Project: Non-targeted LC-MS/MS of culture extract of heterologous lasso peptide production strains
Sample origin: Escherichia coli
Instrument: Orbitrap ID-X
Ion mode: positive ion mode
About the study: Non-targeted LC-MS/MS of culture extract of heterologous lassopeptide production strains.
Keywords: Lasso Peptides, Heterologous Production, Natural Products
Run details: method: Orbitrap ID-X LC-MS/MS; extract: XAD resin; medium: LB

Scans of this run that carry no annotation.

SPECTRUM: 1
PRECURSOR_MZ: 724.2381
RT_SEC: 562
m/z	Abundance
85.0660	8
87.0453	36
87.0635	7
89.0609	100
90.0643	3
101.0612	19
102.0690	6
103.0769	8
109.0769	4
117.0927	4
124.0826	4
127.0772	3
129.0930	10
131.0723	4
131.0905	3
131.1085	3
133.0880	56
134.0914	3
147.1039	10
173.1203	4
177.1152	18
191.1312	6
221.1421	3
235.1581	4

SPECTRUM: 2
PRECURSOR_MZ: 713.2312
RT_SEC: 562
m/z	Abundance
85.0665	6
87.0391	6
87.0458	33
87.0640	5
89.0546	17
89.0615	100
90.0650	4
101.0534	2
101.0618	17
102.0697	6
103.0774	8
109.0776	4
117.0935	5
124.0835	3
127.0781	3
129.0939	8
131.0732	4
131.0913	3
133.0761	7
133.0888	54
134.0923	3
147.1049	10
173.1213	4
175.1007	2
177.1163	15
191.1324	7
221.1440	3
235.1598	3

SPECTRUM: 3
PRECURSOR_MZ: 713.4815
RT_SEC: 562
m/z	Abundance
85.0660	6
87.0453	35
87.0634	6
89.0609	100
90.0643	4
101.0612	19
102.0690	6
103.0768	7
109.0770	3
117.0927	4
124.0825	4
127.0773	3
129.0930	8
131.0723	3
131.0904	3
131.1087	2
133.0880	56
134.0915	4
147.1039	9
173.1202	4
177.1152	14
191.1309	7
221.1426	3
235.1580	3

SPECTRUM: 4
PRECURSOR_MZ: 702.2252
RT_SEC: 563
m/z	Abundance
85.0660	7
87.0453	35
87.0635	6
87.0816	2
89.0609	100
90.0643	4
94.0715	2
101.0612	19
102.0690	7
103.0768	9
109.0769	5
115.0774	3
117.0928	4
124.0826	2
127.0771	3
129.0930	11
131.0724	4
131.0905	3
131.1087	2
133.0880	56
134.0913	3
147.1039	11
173.1202	4
175.0990	3
177.1152	17
191.1311	8
221.1422	4
235.1582	4

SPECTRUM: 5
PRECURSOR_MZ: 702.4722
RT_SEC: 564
m/z	Abundance
85.0661	7
87.0453	35
87.0635	5
87.0818	3
89.0610	100
90.0644	5
101.0612	19
102.0691	5
103.0769	8
109.0769	5
117.0929	5
124.0825	3
127.0773	2
129.0930	9
131.0724	4
131.0905	3
131.1085	2
133.0881	50
134.0913	4
147.1040	10
173.1203	4
177.1152	17
191.1311	7
221.1420	3
235.1582	4

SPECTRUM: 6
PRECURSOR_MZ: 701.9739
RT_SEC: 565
m/z	Abundance
85.0660	7
87.0453	38
87.0635	7
87.0813	2
89.0609	100
90.0643	4
101.0612	20
102.0690	6
103.0768	8
109.0768	4
115.0768	2
117.0926	4
124.0827	3
127.0763	2
129.0929	9
131.0726	4
131.0906	4
131.1087	3
133.0880	53
134.0916	3
147.1039	10
173.1203	4
175.0990	2
177.1152	16
191.1310	7
205.1469	3
221.1419	3
235.1583	4

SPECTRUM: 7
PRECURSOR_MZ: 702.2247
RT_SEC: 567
m/z	Abundance
85.0660	6
87.0453	34
87.0634	6
89.0609	100
90.0642	4
101.0611	18
102.0689	7
103.0768	8
109.0770	4
117.0926	4
124.0826	3
127.0773	3
129.0930	10
131.0724	3
131.0905	3
131.1086	3
133.0880	53
134.0911	4
146.0959	3
147.1039	9
153.1038	2
173.1199	3
175.0995	2
177.1151	18
191.1312	6
205.1464	3
221.1425	2
235.1582	3

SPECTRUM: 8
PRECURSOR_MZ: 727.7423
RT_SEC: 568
m/z	Abundance
85.0660	6
87.0453	33
87.0635	6
89.0609	100
90.0644	4
101.0612	16
102.0689	6
103.0769	7
109.0769	4
117.0928	5
124.0825	5
127.0772	3
129.0930	8
131.0723	4
131.0904	2
133.0880	59
134.0914	3
146.0961	2
147.1039	9
155.1014	2
173.1202	4
177.1152	19
191.1311	6
199.1289	2
221.1424	6
235.1583	3

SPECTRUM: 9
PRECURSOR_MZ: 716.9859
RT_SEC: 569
m/z	Abundance
83.0500	2
85.0659	7
87.0453	36
87.0635	6
87.0816	2
89.0609	100
90.0643	5
101.0612	19
102.0691	5
103.0769	10
109.0769	4
115.0770	2
117.0926	4
124.0826	3
127.0775	3
129.0930	9
131.0721	4
131.0903	3
131.1088	2
133.0880	56
134.0914	4
147.1039	12
173.1201	4
177.1152	16
191.1310	8
205.1474	2
221.1423	3
235.1583	3

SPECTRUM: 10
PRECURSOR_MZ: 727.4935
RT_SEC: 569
m/z	Abundance
85.0660	6
87.0453	33
87.0634	5
89.0610	100
101.0612	14
102.0690	9
103.0770	6
109.0771	3
115.0771	3
117.0928	4
124.0826	6
129.0931	6
131.0724	4
131.1087	2
133.0881	63
134.0915	2
146.0959	3
147.1038	8
155.1016	4
173.1208	2
175.0993	2
177.1152	26
191.1309	4
199.1288	5
221.1424	9
235.1585	3
265.1695	2
309.1973	2

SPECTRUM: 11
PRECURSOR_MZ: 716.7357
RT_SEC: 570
m/z	Abundance
85.0660	7
87.0453	36
87.0636	5
87.0818	2
89.0610	100
90.0644	4
101.0612	19
102.0690	7
103.0769	9
109.0769	4
115.0771	3
117.0928	5
124.0824	4
127.0776	3
129.0930	9
131.0725	4
131.0904	4
131.1087	2
133.0881	55
134.0915	4
143.1092	2
147.1040	11
173.1204	4
175.0993	2
177.1153	15
191.1311	8
221.1424	4
235.1585	4

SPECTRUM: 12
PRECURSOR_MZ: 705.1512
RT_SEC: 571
m/z	Abundance
85.0660	8
87.0453	37
87.0635	6
87.0818	3
89.0609	100
94.0713	4
101.0612	21
102.0690	6
103.0769	11
109.0769	5
117.0927	4
124.0825	2
127.0773	3
129.0930	10
131.0723	3
131.0905	3
131.1089	3
133.0880	58
143.1090	2
147.1039	14
173.1202	4
177.1152	17
191.1310	10
205.1472	3
221.1422	4
235.1584	4
249.1743	3
564.5177	4

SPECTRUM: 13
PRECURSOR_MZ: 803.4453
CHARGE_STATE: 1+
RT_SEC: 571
m/z	Abundance
89.0595	4
133.0858	4
183.1491	6
211.1440	2
229.1547	100
252.0769	12
270.0875	6
337.1657	74
365.1606	65
439.2919	7
462.2131	24
575.2966	8

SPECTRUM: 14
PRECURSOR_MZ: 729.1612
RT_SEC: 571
m/z	Abundance
85.0666	7
87.0392	6
87.0459	36
87.0640	5
87.0823	3
89.0546	16
89.0616	100
90.0650	4
101.0535	3
101.0619	21
102.0697	5
103.0776	11
109.0778	3
115.0780	3
117.0936	6
127.0782	3
129.0939	10
131.0733	9
131.0916	4
131.1098	3
133.0763	7
133.0889	53
134.0924	4
147.1050	12
173.1212	4
177.1164	15
191.1323	8
235.1602	3

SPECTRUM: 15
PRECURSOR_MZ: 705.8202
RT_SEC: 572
m/z	Abundance
85.0660	8
87.0453	37
87.0635	7
87.0817	3
89.0610	100
90.0645	4
101.0612	20
102.0689	3
103.0769	10
109.0770	3
116.0845	2
117.0928	5
124.0825	3
127.0774	3
129.0930	10
131.0723	3
131.1088	3
133.0881	55
134.0914	4
145.0878	2
147.1039	12
173.1203	5
177.1152	15
191.1309	9
205.1474	3
221.1428	3
235.1589	4
564.5159	3

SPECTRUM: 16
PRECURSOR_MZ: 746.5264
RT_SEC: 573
m/z	Abundance
85.0660	3
87.0453	5
89.0610	17
101.0612	2
103.0769	32
115.0771	3
117.0928	9
131.0724	100
133.0881	9
175.1357	3
189.1155	4
233.1793	2
247.1582	2
605.5534	3

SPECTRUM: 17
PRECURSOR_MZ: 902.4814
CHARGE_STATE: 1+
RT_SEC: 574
m/z	Abundance
98.0598	3
105.0332	8
120.0806	6
126.0546	2
133.0857	4
143.0601	3
177.1123	2
217.1335	11
245.1284	8
279.1708	8
303.1492	45
342.1810	3
360.1919	5
376.2231	13
402.2179	64
430.2125	31
473.2747	100
902.4923	6

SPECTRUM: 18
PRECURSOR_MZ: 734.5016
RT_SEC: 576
m/z	Abundance
85.0659	7
87.0452	38
87.0634	5
89.0609	100
97.0659	5
99.0818	6
101.0612	23
102.0691	8
103.0769	14
115.0770	14
117.0927	51
118.0960	13
119.0972	4
124.0823	6
129.0928	9
131.0901	4
133.0880	59
143.1081	3
147.1038	14
173.1205	5
175.1358	18
176.1394	8
177.1151	14
191.1307	6
221.1400	4
233.1790	9
234.1827	7
235.1580	3

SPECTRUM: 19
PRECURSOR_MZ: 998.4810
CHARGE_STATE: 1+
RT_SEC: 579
m/z	Abundance
132.0445	3
133.0860	5
159.0555	8
215.1183	3
217.1338	7
227.1179	6
228.1142	3
229.1549	70
245.1289	5
255.1129	21
256.1082	63
263.0819	5
283.1082	13
284.1035	93
299.1281	3
376.2237	6
380.1616	6
403.1772	38
431.1719	100
473.2758	4
498.2169	10
511.2548	3
528.2229	4
623.2646	8
641.3073	4
659.3181	32
770.3276	3
998.4813	5

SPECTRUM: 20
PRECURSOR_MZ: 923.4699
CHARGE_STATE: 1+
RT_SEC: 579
m/z	Abundance
120.0807	10
147.0553	34
159.0555	8
217.1337	18
229.1550	95
245.1284	7
255.1129	13
256.1082	76
277.1588	16
283.1087	6
284.1036	91
299.1272	6
376.2235	10
381.1971	11
395.2124	7
403.1770	35
423.2073	100
431.1716	79
473.2746	7
502.2490	6
520.2582	33
548.2538	59
649.3172	5
659.3172	9
667.3258	10
695.3197	57
792.3723	6
923.4673	61

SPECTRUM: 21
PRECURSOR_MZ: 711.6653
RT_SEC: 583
m/z	Abundance
89.0615	5
91.0561	10
92.0595	3
133.0890	2
240.2746	5
241.2781	6
332.2905	4
332.3398	56
333.2717	3
333.2938	8
333.3432	100
334.2963	3
334.3467	43

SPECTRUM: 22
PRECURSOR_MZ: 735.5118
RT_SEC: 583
m/z	Abundance
85.0657	2
87.0453	33
89.0610	100
90.0644	8
101.0612	6
102.0691	14
103.0769	4
115.0760	2
117.0928	5
124.0825	7
129.0929	3
131.0724	5
133.0881	71
134.0915	8
146.0944	2
147.1041	3
155.1014	9
175.0995	4
176.1308	3
177.1152	28
178.1182	3
191.1299	3
199.1287	8
220.1573	2
221.1422	10
243.1533	2
283.1812	2
353.2215	2

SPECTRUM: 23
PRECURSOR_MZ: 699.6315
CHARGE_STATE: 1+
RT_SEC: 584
m/z	Abundance
85.0660	6
87.0453	35
89.0610	99
90.0640	4
91.0555	6
101.0612	20
102.0690	7
103.0769	8
114.0928	4
117.0926	6
129.0930	9
131.0715	3
132.1040	6
133.0881	53
134.0917	3
147.1041	10
176.1309	8
177.1154	17
191.1313	8
205.1462	3
220.1576	7
235.1568	4
240.2727	7
264.1844	5
332.2903	5
332.3376	100
333.3405	19
334.3448	9

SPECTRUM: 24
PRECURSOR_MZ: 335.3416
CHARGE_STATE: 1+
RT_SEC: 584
m/z	Abundance
59.0686	28
60.0719	3
91.0543	71
92.0576	100
93.0610	40
94.0644	4
241.2722	11
242.2754	29
243.2790	22
335.3411	73

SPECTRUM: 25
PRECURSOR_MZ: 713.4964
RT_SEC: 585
m/z	Abundance
85.0667	5
87.0394	4
87.0459	31
89.0546	16
89.0615	100
90.0651	6
97.0664	3
101.0618	12
102.0697	11
103.0774	8
109.0773	3
115.0779	6
117.0936	6
124.0833	6
129.0938	6
131.0729	4
133.0762	8
133.0889	65
134.0923	6
146.0963	3
147.1052	8
155.1026	6
173.1210	3
176.1310	4
177.1163	23
191.1310	3
199.1294	4
221.1439	9

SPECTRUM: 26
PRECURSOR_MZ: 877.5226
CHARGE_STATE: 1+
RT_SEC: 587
m/z	Abundance
98.0599	3
120.0807	7
126.0548	2
195.1126	2
217.1336	11
245.1285	8
278.1903	25
279.1705	8
342.1808	3
360.1912	5
376.2229	13
377.2586	26
405.2536	7
473.2743	100
877.5236	3

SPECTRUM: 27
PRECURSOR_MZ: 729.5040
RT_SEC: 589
m/z	Abundance
85.0660	7
87.0453	38
87.0635	6
87.0817	4
89.0609	100
90.0643	4
94.0715	4
101.0612	26
102.0691	3
103.0768	16
109.0768	4
115.0770	4
117.0928	5
127.0773	3
129.0930	12
131.0725	3
131.1084	4
133.0880	49
134.0917	3
143.1089	4
147.1039	16
161.1201	3
173.1202	5
177.1153	11
191.1311	11
205.1470	4
235.1579	3
249.1750	3

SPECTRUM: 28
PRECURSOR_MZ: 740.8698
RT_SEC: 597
m/z	Abundance
85.1024	24
87.0453	42
88.0768	11
89.0610	100
102.0691	14
109.0824	7
114.0931	14
115.0768	5
117.0928	22
124.0826	11
131.0961	9
132.1040	47
133.0880	66
153.1091	6
176.1313	53
177.1154	36
194.1418	12
220.1585	47
221.1426	16
260.7169	5
264.1856	32
308.2130	19
326.2230	7
352.2401	10
370.2512	7
414.2773	9
458.3049	6
544.3436	6

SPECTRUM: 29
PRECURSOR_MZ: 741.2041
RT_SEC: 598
m/z	Abundance
85.1023	10
87.0453	34
88.0771	5
89.0609	100
102.0690	13
109.0823	4
111.0747	4
113.0608	4
114.0930	6
115.0770	5
117.0928	12
124.0826	7
129.0926	4
131.0722	6
132.1040	22
133.0880	73
146.0951	4
155.1015	12
176.1310	29
177.1152	39
194.1422	5
199.1302	8
220.1584	25
221.1426	20
264.1854	18
308.2129	8
352.2390	5
353.2247	6

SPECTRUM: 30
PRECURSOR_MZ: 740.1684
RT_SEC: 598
m/z	Abundance
85.1022	9
87.0452	35
88.0769	4
89.0609	100
90.0645	4
102.0690	20
113.0614	5
114.0930	4
115.0770	4
117.0926	19
124.0825	12
131.0725	5
132.1040	13
133.0880	71
146.0958	7
155.1015	13
168.1098	4
176.1310	25
177.1151	46
194.1421	4
199.1287	15
220.1582	18
221.1423	19
243.1557	4
264.1853	14
265.1704	4
283.1810	4
308.2125	6

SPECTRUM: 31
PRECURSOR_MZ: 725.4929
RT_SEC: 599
m/z	Abundance
85.1024	7
87.0453	33
89.0609	100
90.0643	4
102.0690	20
113.0614	4
114.0930	5
115.0771	5
117.0927	14
124.0825	15
131.0723	7
132.1039	9
133.0880	70
146.0960	7
155.1016	16
175.0991	4
176.1313	22
177.1152	46
194.1419	5
199.1286	18
220.1586	18
221.1423	21
243.1561	5
264.1855	12
265.1695	5
283.1812	4
308.2130	8
309.1969	4

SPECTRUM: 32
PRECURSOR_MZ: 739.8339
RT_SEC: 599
m/z	Abundance
85.1019	3
87.0453	35
89.0609	100
102.0690	20
103.0401	3
113.0614	5
115.0771	4
117.0928	12
124.0825	14
129.0923	2
131.0724	5
133.0880	73
146.0960	8
155.1017	12
168.1088	3
175.0996	3
176.1313	7
177.1152	42
199.1288	16
220.1584	6
221.1425	22
243.1557	5
264.1848	3
265.1691	5
283.1806	6
309.1959	3
327.2076	3
415.2601	2

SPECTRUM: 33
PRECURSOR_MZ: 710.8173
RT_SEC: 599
m/z	Abundance
85.1023	7
87.0453	35
89.0609	100
90.0642	4
102.0690	17
103.0772	4
111.0745	4
113.0615	4
114.0931	4
115.0770	5
117.0927	13
124.0824	10
131.0723	5
132.1040	11
133.0880	71
134.0912	5
146.0961	5
155.1016	14
176.1312	19
177.1152	51
199.1285	18
220.1584	14
221.1424	24
243.1566	5
264.1855	10
283.1809	4
308.2131	5
353.2225	4

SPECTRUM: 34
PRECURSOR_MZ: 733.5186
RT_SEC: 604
m/z	Abundance
85.0660	10
87.0452	50
87.0634	6
89.0609	100
95.0868	6
97.0661	5
99.0818	7
101.0611	10
102.0689	21
103.0768	6
109.0770	4
115.0771	15
116.0847	5
117.0927	50
118.0963	5
124.0825	13
129.0929	11
133.0880	62
146.0960	11
168.1094	5
173.1205	9
175.1358	16
177.1152	23
199.1290	6
220.1583	5
221.1421	8
233.1794	10
592.5498	59

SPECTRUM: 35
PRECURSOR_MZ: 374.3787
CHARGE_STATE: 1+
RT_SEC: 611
m/z	Abundance
69.0702	1
70.0655	1
71.0858	1
85.1013	1
91.0547	8
136.0764	2
178.1605	34
190.1241	1
202.0880	1
206.1923	10
216.1414	1
258.1504	1
282.3186	1
374.3826	100

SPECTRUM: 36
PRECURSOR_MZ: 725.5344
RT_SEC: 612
m/z	Abundance
85.1023	39
87.0453	29
88.0769	19
89.0610	51
99.1182	9
111.0841	7
114.0930	26
115.0770	10
117.0928	28
132.1039	50
133.0878	22
133.0971	7
176.1311	100
177.1152	15
177.1342	7
194.1420	26
220.1584	82
221.1601	8
238.1695	8
260.7191	7
264.1855	60
265.1872	8
282.1968	6
308.2128	33
352.2401	15
370.2499	7
396.2674	7
584.4871	9

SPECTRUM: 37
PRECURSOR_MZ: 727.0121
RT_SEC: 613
m/z	Abundance
85.1024	6
87.0394	7
87.0458	25
89.0546	15
89.0615	100
102.0697	12
114.0928	7
117.0846	6
117.0935	11
120.9681	5
124.0827	7
131.0726	4
132.1040	6
133.0766	9
133.0888	65
134.0914	6
146.0966	4
155.1022	8
164.0120	8
176.1325	13
177.1163	35
199.1286	6
220.1597	14
221.1441	11
264.1872	7
283.1819	5
308.2128	6
352.2402	4

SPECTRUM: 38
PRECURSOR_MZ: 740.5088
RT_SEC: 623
m/z	Abundance
85.1020	3
87.0453	30
89.0609	41
101.0611	3
102.0690	8
103.0404	100
103.0769	7
115.0770	3
117.0928	9
124.0824	4
131.0724	6
133.0880	29
147.0675	11
163.0989	3
175.0998	4
176.1311	6
177.1153	11
191.0946	4
207.1265	4
220.1584	7
221.1421	3
235.1220	9
264.1852	3
279.1501	4
308.2125	3
323.1765	8
367.2032	4
411.2311	3

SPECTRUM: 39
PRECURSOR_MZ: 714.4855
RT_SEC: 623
m/z	Abundance
87.0453	23
89.0609	100
90.0644	5
102.0691	5
115.0771	4
117.0928	9
124.0824	3
131.0722	4
133.0880	69
134.0914	4
144.0791	13
155.1013	3
166.0927	12
177.1152	28
178.1189	3
188.1063	14
199.1285	4
210.1200	4
221.1423	12
232.1337	7
239.1536	3
265.1700	3
283.1810	11
309.1965	4
327.2072	2
393.2172	3
437.2424	2
481.2714	4

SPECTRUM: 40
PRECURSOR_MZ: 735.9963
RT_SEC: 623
m/z	Abundance
87.0454	22
89.0610	100
90.0641	4
102.0691	6
115.0771	3
117.0929	8
131.0723	6
133.0881	73
134.0913	5
144.0793	23
155.1006	3
166.0929	15
175.0990	3
177.1153	30
188.1064	15
210.1202	22
221.1427	10
232.1321	4
254.1439	3
265.1672	3
283.1801	12
327.2058	2
331.1751	2
393.2153	2
435.2243	2
437.2467	5
481.2649	2
563.3885	3

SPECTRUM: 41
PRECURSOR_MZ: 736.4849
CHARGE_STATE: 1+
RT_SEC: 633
m/z	Abundance
85.1024	6
87.0453	38
89.0610	23
103.0405	100
103.0768	3
117.0928	2
121.0667	8
131.0724	11
133.0881	15
135.0827	3
147.0676	9
147.0827	7
149.0985	4
163.0989	2
163.1145	3
165.0939	5
175.0994	7
177.1151	3
191.1098	2
207.1261	3
209.1217	2
235.1223	4
247.2103	21
273.2267	3
291.2377	29
317.2535	2
335.2648	5
719.4702	2

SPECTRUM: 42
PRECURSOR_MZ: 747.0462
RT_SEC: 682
m/z	Abundance
87.0452	13
89.0609	100
90.0643	4
117.0927	8
131.0723	4
133.0879	87
134.0913	6
175.0996	3
175.1357	3
177.1151	11
221.1423	7
233.1789	5
239.1533	6
279.1857	7
297.1970	2
337.2282	4
547.3430	8

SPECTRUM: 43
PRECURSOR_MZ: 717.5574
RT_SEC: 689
m/z	Abundance
87.0452	11
89.0609	100
90.0643	13
103.0404	35
104.0438	2
117.0928	4
131.0724	3
133.0880	59
134.0914	11
177.1151	12
178.1185	3
221.1423	3
503.3158	10
504.3194	18

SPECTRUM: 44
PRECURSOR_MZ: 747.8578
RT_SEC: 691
m/z	Abundance
87.0453	23
89.0609	100
90.0643	7
102.0690	10
103.0768	3
115.0771	3
117.0927	10
124.0825	5
131.0723	5
133.0880	70
134.0913	6
146.0960	3
155.1015	8
175.0996	4
175.1358	3
177.1152	28
178.1189	3
199.1286	10
221.1423	15
233.1793	3
243.1563	3
265.1696	4
283.1807	4
309.1969	4
327.2075	2
353.2237	3
547.3444	4
548.3469	8

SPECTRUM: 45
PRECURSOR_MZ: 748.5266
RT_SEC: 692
m/z	Abundance
87.0452	21
89.0609	100
90.0643	11
91.0648	2
102.0689	9
103.0767	3
115.0767	3
117.0927	9
124.0825	5
131.0722	5
133.0879	72
134.0914	10
146.0959	3
155.1015	4
175.0993	3
177.1152	25
178.1187	5
199.1286	7
221.1422	13
233.1769	3
265.1688	3
283.1798	4
309.1945	3
353.2227	3
397.2515	2
548.3497	4
549.3508	8

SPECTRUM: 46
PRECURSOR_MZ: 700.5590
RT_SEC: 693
m/z	Abundance
83.0867	4
85.1024	18
87.0453	23
89.0610	100
97.1025	8
99.1183	4
102.0691	8
105.0021	12
111.1186	5
113.1332	3
117.0928	22
124.0827	5
131.0719	3
131.1089	4
133.0881	34
168.1101	4
175.1352	3
177.1154	19
213.2251	5
221.1426	4
257.2522	11
265.1703	4
283.1808	4
301.2802	8
355.0741	3
459.2892	5
505.3423	3
563.3882	4

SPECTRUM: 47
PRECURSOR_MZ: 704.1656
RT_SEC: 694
m/z	Abundance
87.0453	22
89.0610	100
90.0644	8
102.0690	9
103.0768	2
115.0771	4
117.0927	10
124.0826	5
131.0723	5
133.0880	70
134.0914	8
146.0960	3
155.1016	10
175.0995	2
175.1358	4
177.1153	28
178.1187	2
199.1289	10
221.1423	18
233.1797	5
243.1559	3
265.1699	5
283.1808	3
309.1963	4
353.2246	3
504.3205	4
505.3226	5
563.5147	6

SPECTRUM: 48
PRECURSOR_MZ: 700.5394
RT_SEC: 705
m/z	Abundance
81.0707	7
83.0862	5
85.1021	15
87.0452	30
89.0609	79
97.0656	7
97.1025	11
99.0819	10
101.0976	16
103.0400	7
105.0020	32
115.0770	25
115.1134	41
117.0927	100
131.0714	5
133.0879	43
157.1240	6
159.1404	4
173.1565	87
175.1358	35
177.1154	11
231.1996	8
233.1789	30
285.2823	5
291.2206	6
429.3071	4
459.2883	10
537.4960	5

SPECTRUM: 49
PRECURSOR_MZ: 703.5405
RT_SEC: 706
m/z	Abundance
87.0453	13
89.0609	100
90.0643	12
102.0691	4
117.0927	4
124.0825	2
131.0723	4
133.0880	61
134.0914	11
173.1567	2
177.1152	13
178.1189	4
221.1425	3
503.3163	10
504.3190	16

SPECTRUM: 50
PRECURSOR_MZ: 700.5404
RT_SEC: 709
m/z	Abundance
81.0705	5
87.0453	16
89.0610	26
97.0660	7
97.1024	7
99.0819	9
101.0976	15
105.0021	15
115.0771	23
115.1135	46
117.0928	100
133.0880	19
157.1246	6
159.1407	7
173.1566	86
174.1587	4
175.1359	29
177.1137	5
231.2000	8
233.1792	31
291.2230	8
307.2530	3
311.2957	3
349.2671	7
407.3102	5
427.3109	5
459.2868	4
551.5117	4

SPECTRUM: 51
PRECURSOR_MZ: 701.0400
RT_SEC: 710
m/z	Abundance
81.0705	4
87.0452	19
89.0610	22
97.0661	8
97.1024	6
99.0820	12
101.0977	14
105.0020	11
115.0771	25
115.1135	42
116.1164	4
117.0927	100
118.0961	8
133.0880	15
157.1239	4
159.1398	5
173.1566	100
174.1601	12
175.1358	38
177.1148	5
231.2007	10
233.1791	34
249.2083	3
291.2206	5
329.1736	3
349.2608	5
459.2898	4
633.4656	3
